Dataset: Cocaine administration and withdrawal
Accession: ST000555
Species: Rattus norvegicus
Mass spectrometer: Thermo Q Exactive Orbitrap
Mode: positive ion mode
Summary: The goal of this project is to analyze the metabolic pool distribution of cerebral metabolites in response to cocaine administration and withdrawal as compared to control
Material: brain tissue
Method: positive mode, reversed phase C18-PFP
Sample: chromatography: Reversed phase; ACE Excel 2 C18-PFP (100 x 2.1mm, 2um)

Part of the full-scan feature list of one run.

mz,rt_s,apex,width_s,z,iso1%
195.0,42,1.5e5,4,-,-
332.0,42,1.3e5,2,-,-
367.7,42,1.2e5,2,-,-
465.7,42,1.2e5,2,1,18
166.1,42,3.9e6,2,1,7
286.0,42,7.9e5,2,1,10
205.2,42,3.6e5,4,-,-
285.3,42,3.4e5,3,-,-
294.9,42,1.8e5,2,1,12
278.9,42,6.8e5,2,1,8
214.1,42,1.9e5,2,-,-
309.1,42,1.6e5,3,-,-
179.0,42,1.3e5,3,-,-
197.0,43,2.3e5,3,-,-
146.2,43,1.0e6,2,-,-
304.2,43,2.3e5,1,1,27
302.0,43,1.9e5,2,1,18
99.2,43,1.7e5,2,1,13
152.9,44,6.2e5,2,-,-
127.1,44,3.7e5,1,1,11
191.1,44,3.5e5,2,-,-
440.8,44,3.3e5,2,1,23
310.1,44,2.2e5,2,-,-
782.7,44,1.8e5,2,1,33
185.0,44,2.3e6,3,1,8
684.8,44,5.7e5,1,1,22
360.0,44,5.0e5,4,1,14
324.8,44,2.2e5,2,1,23
124.3,44,2.0e5,7,-,-
175.3,44,1.3e5,3,-,-
93.1,44,1.6e7,6,1,3
104.1,44,2.5e6,1,1,5
110.2,44,1.4e6,7,-,-
111.0,44,1.2e6,5,-,-
124.9,44,1.0e6,6,-,-
701.8,44,2.2e5,3,1,23
328.1,44,2.2e5,2,1,18
195.9,44,1.2e5,2,-,-
446.0,44,1.2e5,1,1,41
203.2,45,2.1e6,2,1,17
